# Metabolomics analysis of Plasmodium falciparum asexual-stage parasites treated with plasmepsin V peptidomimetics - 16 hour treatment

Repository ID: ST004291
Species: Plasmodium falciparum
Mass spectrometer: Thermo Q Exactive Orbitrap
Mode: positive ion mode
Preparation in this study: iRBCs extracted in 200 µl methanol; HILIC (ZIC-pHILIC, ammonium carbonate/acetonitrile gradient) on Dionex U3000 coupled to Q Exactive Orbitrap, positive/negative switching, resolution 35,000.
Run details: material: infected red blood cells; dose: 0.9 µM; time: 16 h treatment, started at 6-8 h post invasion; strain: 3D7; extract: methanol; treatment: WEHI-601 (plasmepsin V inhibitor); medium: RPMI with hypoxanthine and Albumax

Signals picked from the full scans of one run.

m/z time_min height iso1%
172.133 4.63 6.0e5 9
166.086 4.63 5.7e5 -
276.728 4.63 5.7e5 35
453.845 4.63 4.3e5 -
224.091 4.63 3.7e5 -
453.343 4.64 4.1e7 27
475.325 4.64 8.7e6 30
470.370 4.64 7.8e6 28
375.154 4.64 7.9e5 -
413.288 4.64 6.9e5 40
244.118 4.64 6.2e5 -
362.241 4.64 5.3e5 44
272.113 4.64 3.2e5 -
373.233 4.66 3.0e6 18
361.139 4.66 2.4e6 -
217.107 4.66 1.3e6 6
252.144 4.66 1.2e6 -
258.097 4.66 1.2e6 15
257.099 4.66 9.6e5 -
235.117 4.66 9.4e5 -
393.165 4.66 9.4e5 -
599.401 4.66 6.8e5 -
481.683 4.66 6.1e5 70
300.203 4.66 5.9e5 -
372.249 4.66 4.0e5 -
395.215 4.66 3.9e5 -
184.097 4.66 3.7e5 -
462.348 4.68 1.2e6 53
198.076 4.68 5.9e5 -
195.123 4.68 4.5e5 -
227.175 4.69 1.6e7 13
234.077 4.69 1.1e6 -
249.157 4.69 7.1e5 15
230.102 4.69 3.9e5 -
308.568 4.69 3.2e5 -
213.098 4.71 3.9e5 -
247.166 4.72 3.5e5 -
349.264 4.74 1.5e6 52
716.828 4.75 3.4e5 -
380.874 4.77 6.1e5 -
